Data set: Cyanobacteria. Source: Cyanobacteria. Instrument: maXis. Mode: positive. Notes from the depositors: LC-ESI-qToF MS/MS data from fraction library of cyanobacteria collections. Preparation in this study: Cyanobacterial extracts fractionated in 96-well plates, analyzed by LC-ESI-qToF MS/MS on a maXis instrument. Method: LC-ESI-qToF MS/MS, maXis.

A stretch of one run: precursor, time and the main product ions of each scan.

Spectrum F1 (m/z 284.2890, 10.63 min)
{"ions": [[116.0022, 587], [123.1157, 634], [163.1472, 571], [173.9993, 602], [181.1575, 555], [190.1276, 602], [206.2440, 587], [215.8867, 698], [217.8858, 571], [218.9977, 682], [240.8849, 555], [243.1421, 618], [243.8795, 714], [256.0649, 904], [266.7578, 745], [268.3009, 999], [282.2809, 999]]}

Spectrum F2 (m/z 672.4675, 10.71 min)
{"ions": [[136.0345, 61], [140.1061, 209], [158.1173, 200], [158.9599, 180], [173.1546, 63], [181.0419, 67], [182.1550, 71], [226.9486, 100], [263.1611, 120], [264.1791, 77], [269.3282, 89], [284.2610, 63], [331.0999, 63], [334.8626, 77], [335.2156, 155], [336.2221, 129], [338.2697, 134], [339.2621, 129], [360.2496, 999], [361.2533, 137], [362.2598, 69], [377.2572, 95], [378.2637, 112], [395.8585, 69], [421.2608, 66], [430.9010, 69], [453.2565, 83], [468.7946, 69], [498.9081, 87], [503.3688, 81], [543.3841, 64], [584.3956, 94], [585.3879, 107], [604.4431, 89], [626.4986, 71], [643.4350, 67]]}

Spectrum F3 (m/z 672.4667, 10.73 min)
{"ions": [[140.1075, 105], [149.1384, 105], [158.1118, 203], [159.1223, 91], [180.0977, 100], [222.1544, 94], [226.9513, 500], [247.1290, 91], [263.1838, 89], [267.1866, 89], [313.2959, 140], [333.1967, 120], [335.2154, 219], [336.2168, 105], [338.2686, 123], [340.2712, 125], [359.2381, 89], [360.2477, 999], [361.2538, 288], [376.2298, 125], [378.2563, 243], [413.4623, 94], [419.2714, 149], [452.2805, 98], [503.3539, 138], [535.3414, 136], [536.3364, 100], [569.1782, 98], [584.3890, 250], [605.4545, 152], [635.3979, 109], [637.0696, 103], [655.4657, 147], [669.3279, 120], [670.4278, 107], [672.4758, 408]]}

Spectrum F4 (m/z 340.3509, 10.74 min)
{"ions": [[130.1226, 55], [140.1180, 56], [158.1196, 49], [181.1599, 70], [184.8871, 45], [240.2300, 50], [281.7767, 51], [299.1767, 42], [321.3154, 41], [338.2677, 43], [338.3418, 125], [340.3556, 999]]}

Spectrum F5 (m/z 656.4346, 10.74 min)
{"ions": [[64.9680, 109], [127.1430, 100], [135.0544, 121], [158.1168, 302], [160.1307, 98], [180.1006, 172], [219.0916, 98], [226.9483, 225], [227.9648, 98], [243.9431, 135], [252.8733, 183], [266.9882, 111], [294.9402, 104], [301.2160, 111], [320.2745, 104], [320.8717, 118], [321.1335, 95], [338.2700, 158], [360.2491, 999], [361.2536, 151], [362.9355, 98], [376.2497, 163], [378.2625, 121], [420.8731, 95], [448.8227, 200], [450.3192, 153], [451.3308, 114], [456.8352, 139], [499.3837, 100], [524.8267, 130], [555.2378, 114], [588.5524, 104], [647.0553, 95], [653.4781, 114], [654.4702, 232], [654.5955, 135]]}

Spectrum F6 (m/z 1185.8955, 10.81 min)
{"ions": [[124.0186, 50], [142.0807, 34], [158.9596, 73], [226.9539, 103], [227.9609, 57], [234.1797, 41], [265.9655, 39], [268.9471, 36], [347.2726, 40], [355.1840, 34], [355.2655, 40], [362.9287, 36], [376.2458, 999], [377.2507, 403], [378.2497, 88], [379.2597, 38], [430.9624, 38], [472.8991, 53], [473.9254, 38], [485.3457, 34], [488.8555, 41], [494.9339, 36], [511.9256, 44], [515.4442, 40], [521.6034, 38], [529.2772, 37], [582.8846, 35], [604.4537, 813], [605.4585, 422], [606.4670, 51], [609.8098, 41], [926.6194, 35], [1076.1578, 34], [1141.6068, 38], [1181.9843, 35], [1184.2023, 38]]}

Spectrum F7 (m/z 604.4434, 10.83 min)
{"ions": [[376.2466, 999], [377.2493, 225], [378.2520, 38]]}

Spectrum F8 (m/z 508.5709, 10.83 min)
{"ions": [[158.9632, 680], [184.8865, 428], [226.9491, 417], [232.8987, 538], [256.2988, 856], [263.1969, 395], [270.3124, 428], [306.8956, 999], [319.9577, 439], [325.3346, 384], [349.2106, 417], [350.2751, 417], [362.9372, 483], [371.1746, 406], [438.2808, 428], [441.3195, 428], [442.8930, 406], [456.8319, 395], [464.5205, 450], [467.7958, 395], [469.3659, 736], [471.0992, 384], [471.1294, 428], [492.5490, 461], [505.3955, 318]]}

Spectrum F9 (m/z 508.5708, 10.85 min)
{"ions": [[69.0224, 316], [117.0892, 453], [226.9478, 939], [243.9399, 367], [256.2619, 342], [256.2965, 427], [262.9095, 307], [271.3277, 350], [283.1749, 359], [306.2234, 316], [306.8931, 478], [308.8974, 376], [311.8038, 333], [336.7994, 307], [360.2610, 342], [361.1872, 350], [370.8704, 307], [371.1602, 470], [372.1555, 435], [387.3786, 324], [391.3098, 418], [401.2545, 324], [407.2411, 316], [441.2959, 384], [443.3032, 435], [447.8967, 461], [452.9177, 316], [453.7888, 324], [463.1749, 316], [464.5309, 367], [469.3692, 999], [471.0890, 418], [471.7859, 367], [492.7694, 427], [505.4194, 350], [505.8133, 384]]}

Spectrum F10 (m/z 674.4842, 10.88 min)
{"ions": [[158.1150, 278], [199.1293, 259], [200.9531, 253], [221.1504, 284], [268.8492, 259], [288.9252, 265], [292.2536, 296], [306.9038, 247], [319.2180, 419], [335.2097, 284], [360.2501, 999], [361.2555, 666], [362.2723, 271], [362.9220, 401], [367.2658, 395], [376.2440, 734], [378.2596, 438], [379.2680, 278], [456.8499, 247], [462.3518, 413], [463.2963, 290], [472.9068, 265], [473.9123, 321], [486.8338, 247], [531.3947, 253], [539.8241, 284], [572.3879, 259], [577.3716, 314], [604.4575, 253], [605.7909, 247], [607.7667, 265], [607.8354, 247], [640.4517, 308], [640.9505, 284], [672.4756, 542], [672.5571, 253]]}

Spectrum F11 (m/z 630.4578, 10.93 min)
{"ions": [[112.1063, 34], [135.1081, 32], [140.1161, 42], [151.0384, 31], [156.0970, 31], [158.9657, 110], [175.1199, 38], [183.1591, 33], [185.1118, 34], [212.2008, 74], [213.2022, 31], [221.1211, 32], [226.9536, 113], [293.2060, 31], [338.2726, 31], [354.2687, 54], [357.1413, 31], [360.2531, 82], [361.2545, 38], [362.9252, 185], [376.2457, 999], [377.2479, 319], [392.2569, 38], [392.3130, 46], [392.3870, 35], [397.0570, 43], [419.2837, 34], [423.9140, 32], [430.9194, 118], [481.2549, 32], [498.9023, 37], [517.2084, 34], [582.6689, 31], [595.3730, 31], [612.4673, 32], [628.4108, 34]]}

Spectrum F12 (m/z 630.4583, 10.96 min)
{"ions": [[128.1058, 52], [156.1020, 72], [158.1185, 54], [158.9654, 175], [207.0971, 65], [226.9486, 132], [234.1825, 51], [269.2348, 73], [277.1795, 61], [294.9368, 98], [318.2380, 58], [336.2496, 63], [354.2627, 123], [355.2615, 51], [358.2387, 52], [362.8740, 48], [362.9269, 124], [376.2478, 999], [377.2520, 226], [378.2479, 48], [392.2334, 59], [392.3095, 167], [393.3130, 61], [422.9148, 54], [425.8875, 51], [430.9148, 88], [496.9158, 50], [498.9053, 95], [514.7175, 52], [564.9623, 54], [585.4983, 112], [590.4927, 61], [598.4318, 62], [614.4147, 55], [627.5182, 63], [628.5107, 55]]}

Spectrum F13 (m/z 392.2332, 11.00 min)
{"ions": [[52.0701, 65], [121.0284, 47], [149.0239, 68], [158.9644, 188], [178.9820, 61], [186.9024, 57], [202.0092, 83], [226.8539, 55], [226.9537, 211], [240.2636, 49], [253.8784, 53], [262.1802, 79], [321.3149, 50], [324.2471, 49], [325.0217, 53], [327.0342, 62], [346.2349, 51], [346.7946, 37], [348.2286, 54], [349.8796, 70], [350.8132, 49], [351.2324, 50], [365.1465, 50], [366.1323, 69], [368.8234, 37], [389.2686, 62], [389.3157, 49], [390.2605, 115], [392.2386, 999]]}

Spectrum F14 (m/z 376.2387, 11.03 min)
{"ions": [[145.9811, 799], [158.9646, 836], [184.8867, 726], [200.9899, 854], [208.0917, 781], [226.9494, 817], [234.1900, 854], [238.9126, 690], [242.9271, 763], [254.1797, 745], [260.8869, 617], [264.8641, 636], [264.8984, 836], [306.8955, 745], [308.8910, 527], [348.2520, 763], [359.2370, 726], [361.1463, 726], [373.2265, 690], [374.1825, 690], [374.2241, 999]]}

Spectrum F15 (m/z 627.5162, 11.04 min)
{"ions": [[110.0942, 85], [155.9351, 89], [156.1038, 372], [157.1054, 171], [163.1519, 102], [174.1145, 286], [175.1158, 125], [178.0872, 91], [181.1548, 83], [226.9476, 127], [232.1736, 99], [234.1856, 87], [252.8772, 83], [255.0722, 87], [280.1924, 80], [291.2131, 89], [309.2651, 80], [311.2986, 182], [336.2534, 296], [340.3532, 97], [346.2344, 83], [352.8019, 87], [354.2636, 999], [355.2718, 182], [356.3248, 93], [360.2466, 89], [376.2461, 277], [377.2303, 80], [377.2573, 142], [399.3077, 78], [420.3306, 80], [456.8580, 80], [510.8492, 87], [525.1589, 87], [555.9847, 95], [624.6140, 182]]}

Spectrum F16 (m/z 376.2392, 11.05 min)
{"ions": [[145.1075, 413], [160.9737, 424], [208.9574, 413], [239.9258, 532], [243.9535, 543], [262.8493, 511], [280.9033, 402], [290.7589, 413], [306.9006, 999], [319.2046, 456], [330.8626, 380], [373.2774, 684]]}

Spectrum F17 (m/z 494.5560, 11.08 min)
{"ions": [[146.1231, 117], [158.9647, 87], [226.9513, 999], [242.2914, 90], [251.1964, 104], [252.8869, 128], [254.2745, 87], [254.9897, 126], [259.0677, 134], [270.3102, 85], [272.3326, 115], [292.9673, 93], [299.9973, 120], [320.8632, 101], [351.7860, 96], [352.1108, 98], [356.8399, 96], [360.3111, 98], [362.9261, 363], [371.7074, 104], [389.0580, 115], [395.1471, 101], [429.3357, 98], [453.7736, 96], [455.3076, 96], [457.3434, 109], [460.2594, 120], [461.2591, 158], [471.8235, 139], [474.5580, 109], [489.8064, 101], [491.3138, 98], [491.4109, 96]]}

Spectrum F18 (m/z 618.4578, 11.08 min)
{"ions": [[91.0592, 32], [170.1251, 32], [226.9532, 39], [234.1845, 42], [262.1832, 45], [346.2380, 35], [348.2448, 47], [358.2412, 34], [376.2476, 999], [377.2500, 292], [378.2507, 70], [450.3556, 32]]}

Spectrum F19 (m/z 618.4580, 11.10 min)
{"ions": [[376.2446, 999], [377.2476, 300], [378.2501, 41], [392.2336, 43], [618.4672, 634]]}

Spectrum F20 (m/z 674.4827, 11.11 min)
{"ions": [[140.1075, 131], [158.1176, 464], [159.1245, 122], [159.9919, 63], [180.0946, 57], [226.9521, 174], [235.1303, 174], [236.1353, 70], [256.1659, 65], [262.1930, 65], [280.2281, 57], [302.2168, 71], [309.2010, 63], [320.2703, 65], [323.2192, 71], [337.2324, 110], [338.2664, 124], [339.2675, 57], [347.9128, 74], [360.2494, 999], [361.2513, 208], [361.8849, 61], [376.2460, 201], [377.2598, 94], [378.2593, 393], [404.9173, 75], [417.3355, 70], [432.2736, 104], [440.1651, 65], [447.8862, 78], [461.3427, 75], [573.3900, 115], [589.4594, 73], [604.4521, 84], [671.7129, 65], [672.4555, 94]]}

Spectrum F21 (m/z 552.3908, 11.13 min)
{"ions": [[128.0650, 225], [200.9589, 254], [204.0774, 208], [216.9275, 231], [226.9505, 243], [229.0514, 260], [242.1934, 225], [242.9187, 248], [251.1963, 266], [268.9338, 208], [338.3397, 289], [352.9141, 364], [352.9403, 266], [360.2495, 999], [361.2545, 416], [362.9183, 156], [389.2621, 271], [420.7840, 220], [441.3010, 295], [450.8371, 243], [452.4868, 220], [455.3150, 191], [481.2104, 231], [485.3232, 208], [485.3583, 243], [488.7922, 173], [490.2377, 208], [490.5463, 271], [508.5442, 243], [547.6439, 202], [548.3680, 295], [548.8322, 295], [549.3913, 231], [550.3066, 202], [550.6163, 474]]}

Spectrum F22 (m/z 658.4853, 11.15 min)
{"ions": [[112.1129, 126], [140.1056, 202], [158.1199, 133], [182.8956, 61], [191.0626, 62], [226.9509, 111], [231.1385, 66], [252.8784, 180], [319.2655, 66], [320.8712, 101], [321.2390, 173], [338.2675, 102], [338.3300, 66], [350.8024, 72], [359.2515, 89], [360.2535, 999], [361.2558, 303], [363.2501, 86], [376.2462, 161], [378.2603, 125], [388.8428, 66], [422.8787, 61], [454.8456, 73], [456.8447, 100], [471.1050, 83], [524.8282, 86], [576.9000, 62], [592.8131, 76], [592.8757, 79], [595.4752, 68], [622.4191, 62], [629.4003, 75], [629.4403, 64], [656.4489, 190], [656.4957, 125], [656.6171, 68]]}

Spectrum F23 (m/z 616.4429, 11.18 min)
{"ions": [[146.1209, 98], [156.1045, 55], [158.1140, 60], [158.9648, 97], [207.1086, 70], [219.1721, 67], [254.1454, 84], [262.1784, 59], [277.1231, 70], [279.2024, 65], [297.8231, 60], [313.9387, 59], [320.8673, 60], [346.2360, 219], [348.2380, 76], [360.1946, 76], [360.2487, 394], [361.2506, 171], [367.1977, 62], [375.8022, 62], [376.2474, 999], [377.2493, 192], [378.2021, 57], [392.2374, 179], [393.2471, 59], [394.2423, 73], [420.8548, 63], [462.7787, 55], [483.3226, 84], [518.3997, 59], [529.3740, 74], [573.4478, 65], [601.4299, 62], [611.8519, 76], [613.3544, 68], [613.5121, 68]]}

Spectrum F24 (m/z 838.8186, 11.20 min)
{"ions": [[158.9627, 221], [226.9512, 999], [227.9570, 58], [240.1570, 54], [271.1748, 58], [294.9379, 71], [304.1419, 72], [336.9251, 57], [350.2651, 65], [362.9238, 197], [363.2152, 55], [363.9263, 69], [381.2155, 55], [388.8506, 58], [430.9136, 320], [448.7949, 60], [465.2009, 58], [490.8956, 61], [498.8981, 101], [499.8982, 67], [504.7328, 85], [551.4990, 58], [566.8902, 534], [567.8872, 60], [567.9166, 94], [568.8908, 81], [634.8804, 102], [702.8688, 408], [703.8709, 65], [704.8406, 57], [722.6215, 78], [750.4984, 68], [770.8381, 88], [775.1025, 61], [791.7761, 62], [826.6625, 74]]}

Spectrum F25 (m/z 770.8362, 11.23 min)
{"ions": [[158.9624, 191], [160.9632, 77], [174.9458, 67], [184.0731, 70], [226.9499, 999], [227.9461, 86], [235.1323, 56], [289.0367, 63], [301.2084, 75], [303.2672, 75], [308.8943, 72], [321.8621, 67], [328.2061, 75], [355.2661, 63], [362.9270, 251], [363.1917, 70], [364.9272, 65], [378.9030, 70], [405.8615, 86], [407.2621, 65], [415.2701, 63], [420.8983, 68], [430.9100, 345], [432.9102, 82], [492.2581, 63], [495.4121, 67], [498.9026, 205], [499.8947, 61], [514.0167, 107], [566.8904, 263], [594.8329, 63], [605.4525, 67], [634.8652, 117], [635.8707, 63], [702.8669, 114], [724.0331, 81]]}

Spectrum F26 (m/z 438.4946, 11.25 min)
{"ions": [[109.1000, 999], [149.0191, 888], [185.8916, 910], [274.9656, 821], [294.1201, 866], [360.2456, 843], [371.1618, 666], [396.1276, 932], [414.3891, 910], [435.4014, 843]]}

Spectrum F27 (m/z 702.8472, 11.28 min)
{"ions": [[158.9645, 430], [226.9521, 999], [227.9524, 84], [228.9481, 84], [253.1011, 79], [287.1269, 79], [298.9387, 84], [315.8334, 84], [320.2199, 159], [349.2620, 86], [350.2259, 82], [350.2669, 88], [360.2541, 159], [361.2457, 91], [362.9263, 251], [363.9267, 102], [376.2330, 104], [381.2511, 129], [384.8164, 111], [430.9138, 759], [431.9236, 159], [432.9087, 150], [462.3265, 82], [492.3845, 111], [493.3433, 84], [498.8924, 238], [504.4080, 86], [515.8711, 84], [544.0613, 97], [562.9266, 82], [566.8889, 131], [612.4245, 91], [633.4918, 100], [688.5982, 88], [699.6467, 91], [700.5841, 93]]}

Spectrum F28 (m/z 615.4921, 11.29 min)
{"ions": [[226.9537, 44], [279.1995, 34], [358.2333, 35], [360.2492, 79], [362.2289, 288], [376.2437, 999], [377.2459, 244], [378.2418, 39], [613.3935, 46]]}

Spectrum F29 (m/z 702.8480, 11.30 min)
{"ions": [[140.1040, 116], [158.1187, 80], [158.9641, 397], [226.9523, 659], [227.9523, 91], [234.1814, 153], [241.2556, 103], [250.1845, 114], [294.9440, 194], [306.1855, 87], [320.2189, 367], [321.2231, 148], [348.2593, 96], [349.2596, 89], [350.2493, 87], [354.2668, 89], [360.2540, 121], [362.9293, 527], [381.2479, 89], [396.2672, 178], [397.2886, 94], [416.8897, 91], [418.7978, 80], [419.1319, 89], [429.2858, 84], [430.9108, 999], [449.3083, 110], [480.2021, 82], [491.4016, 139], [498.8993, 196], [566.8891, 112], [634.8580, 94], [672.4064, 123], [698.9698, 96], [700.5135, 146], [700.7601, 84]]}

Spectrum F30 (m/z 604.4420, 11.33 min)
{"ions": [[153.1394, 44], [158.9636, 34], [169.0470, 39], [169.1997, 42], [196.9698, 42], [200.9527, 32], [226.9509, 127], [234.1849, 71], [247.1969, 42], [284.3056, 57], [302.8552, 39], [320.8919, 43], [335.2135, 41], [336.2419, 41], [336.9235, 45], [358.2342, 67], [362.9299, 103], [376.2464, 999], [377.2483, 312], [378.2545, 77], [379.2607, 40], [430.9111, 34], [437.1866, 39], [472.9164, 58], [475.3000, 43], [488.3188, 39], [498.8915, 39], [520.5660, 40], [556.7787, 46], [566.8981, 50], [567.8885, 31], [600.8632, 47], [601.4691, 43], [602.3987, 55], [602.4597, 64]]}

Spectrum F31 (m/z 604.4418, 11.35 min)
{"ions": [[156.1042, 52], [212.2033, 75], [225.1492, 54], [226.9503, 58], [228.0885, 51], [234.1796, 80], [235.1796, 52], [269.3028, 54], [282.3094, 67], [320.8702, 52], [348.2503, 71], [351.2112, 51], [358.2282, 55], [362.9377, 54], [375.2306, 55], [376.2468, 999], [377.2477, 369], [378.2586, 119], [379.2200, 55], [412.8118, 64], [420.8576, 52], [427.2843, 51], [430.9174, 39], [437.2321, 58], [470.3787, 67], [498.8943, 77], [508.5465, 44], [520.5901, 36], [558.4138, 54], [559.5055, 57], [570.3813, 86], [585.6071, 57], [601.3624, 46], [601.4241, 54], [601.4897, 45], [602.5763, 51]]}

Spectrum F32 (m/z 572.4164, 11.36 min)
{"ions": [[120.0128, 94], [140.1081, 271], [141.1163, 125], [143.0882, 92], [153.1294, 101], [158.1185, 654], [159.1185, 125], [162.0889, 98], [180.1001, 90], [181.1040, 103], [181.1625, 107], [228.9641, 79], [243.9404, 87], [258.7505, 79], [270.9843, 85], [280.0027, 79], [284.8560, 85], [301.2119, 94], [301.9066, 94], [338.2724, 194], [339.2670, 118], [356.9902, 83], [360.2502, 999], [360.3072, 83], [361.2519, 363], [372.1679, 81], [376.2839, 92], [378.2594, 153], [379.2587, 96], [504.3116, 118], [520.3491, 146], [531.5378, 83], [541.3694, 85], [569.3737, 87], [569.5973, 116], [570.4907, 87]]}

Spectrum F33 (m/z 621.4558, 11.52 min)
{"ions": [[132.1150, 66], [133.0845, 59], [138.0279, 89], [140.0690, 60], [211.0599, 135], [212.0557, 67], [226.9494, 280], [262.1912, 59], [280.2929, 63], [282.1487, 74], [302.9766, 60], [340.3553, 95], [362.2297, 202], [363.2442, 97], [376.2479, 999], [377.2476, 144], [392.3495, 77], [393.3570, 66], [407.2792, 129], [409.2451, 60], [410.2808, 66], [410.3642, 89], [411.3660, 88], [421.2918, 80], [467.1904, 67], [493.3989, 59], [494.3897, 67], [495.3744, 62], [498.9007, 59], [507.3636, 85], [556.3470, 62], [556.6476, 60], [589.5786, 59], [603.4708, 121], [618.4744, 237], [619.4675, 229]]}

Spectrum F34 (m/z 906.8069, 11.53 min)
{"ions": [[213.2109, 96], [226.9524, 999], [227.9581, 141], [294.9394, 148], [362.9269, 224], [363.9285, 128], [378.2483, 87], [402.3771, 135], [403.3857, 93], [430.9148, 221], [439.4913, 98], [464.2053, 91], [494.5712, 85], [496.9776, 100], [498.8937, 182], [547.2661, 96], [565.2472, 163], [566.2479, 85], [566.8929, 154], [567.2729, 109], [569.1992, 85], [575.2792, 122], [581.2880, 93], [625.2627, 96], [625.3035, 113], [626.2769, 98], [630.4778, 87], [634.8735, 169], [635.8668, 104], [702.8657, 191], [703.8842, 96], [770.8560, 219], [772.8430, 96], [818.8009, 109], [904.5692, 167], [904.7635, 93]]}

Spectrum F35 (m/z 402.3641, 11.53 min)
{"ions": [[105.0679, 307], [113.8877, 526], [132.0772, 324], [150.0896, 999], [151.0982, 351], [221.0618, 359], [392.7102, 342], [399.2151, 386], [399.3008, 324], [400.2281, 421], [400.3117, 324]]}

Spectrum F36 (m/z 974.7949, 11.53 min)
{"ions": [[156.9884, 101], [158.9662, 361], [226.8401, 83], [226.9532, 999], [227.9509, 71], [269.1138, 71], [294.9340, 87], [298.1390, 81], [308.1606, 77], [339.1865, 77], [342.2100, 89], [346.7833, 83], [362.8775, 79], [416.2230, 87], [430.9152, 125], [438.5007, 63], [440.5058, 79], [446.8951, 69], [455.3328, 75], [498.9007, 71], [566.8831, 85], [567.9256, 109], [608.9061, 77], [632.9041, 75], [635.8768, 81], [660.8814, 81], [694.5477, 69], [702.8563, 81], [770.8554, 303], [770.9462, 73], [784.8073, 71], [808.8759, 69], [838.8367, 145], [906.8196, 65], [908.1852, 101], [909.5833, 101]]}

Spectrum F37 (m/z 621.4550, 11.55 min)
{"ions": [[133.0683, 124], [147.1450, 104], [181.1710, 111], [198.0457, 191], [207.1026, 115], [211.0577, 113], [212.2034, 104], [214.0310, 102], [226.9519, 182], [228.2901, 113], [228.9702, 111], [252.8838, 106], [323.2528, 120], [327.1580, 109], [340.3613, 248], [352.8955, 113], [362.2269, 115], [363.2345, 113], [376.2462, 999], [377.2481, 388], [378.2518, 226], [394.2605, 126], [395.3638, 131], [407.2770, 124], [412.3714, 120], [420.8780, 162], [477.3525, 168], [488.7717, 122], [507.3423, 131], [519.3583, 151], [550.4705, 102], [603.4423, 182], [618.4726, 321], [619.4346, 246], [619.4462, 106], [619.4658, 266]]}

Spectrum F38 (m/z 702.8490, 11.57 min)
{"ions": [[70.9575, 46], [158.9633, 109], [167.1015, 34], [201.2387, 34], [211.1496, 51], [214.9933, 37], [226.9511, 504], [227.9499, 42], [234.1830, 43], [294.9336, 104], [345.1620, 35], [352.8998, 34], [360.2587, 34], [362.9253, 136], [363.9249, 40], [376.2469, 999], [377.2496, 221], [378.2520, 78], [430.9141, 399], [431.9235, 35], [432.9235, 34], [438.8616, 46], [494.3633, 36], [498.9015, 97], [566.8803, 56], [632.4836, 718], [632.5719, 38], [633.4885, 311], [634.4931, 58], [634.5627, 40], [659.5519, 40], [699.4571, 36], [699.5055, 35], [700.1192, 36], [700.5353, 36], [700.7144, 41]]}

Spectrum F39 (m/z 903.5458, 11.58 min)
{"ions": [[158.9612, 140], [200.9565, 91], [226.9521, 999], [227.9476, 95], [338.3330, 75], [357.1902, 110], [361.2530, 75], [362.9237, 270], [376.2460, 177], [426.0229, 75], [430.9145, 93], [431.9385, 91], [477.2681, 78], [478.2339, 93], [493.2532, 75], [498.8979, 129], [521.2728, 82], [538.2664, 175], [539.2612, 132], [565.2509, 102], [566.8811, 171], [598.8017, 75], [606.2374, 93], [607.2528, 127], [608.2778, 76], [625.2685, 218], [626.2547, 144], [632.4898, 270], [633.4925, 144], [634.8807, 179], [702.8688, 149], [770.8511, 127], [771.4882, 95], [772.8837, 76], [901.5646, 76], [903.5587, 274]]}

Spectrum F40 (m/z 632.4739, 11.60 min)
{"ions": [[376.2495, 999], [377.2519, 300], [430.9152, 35]]}
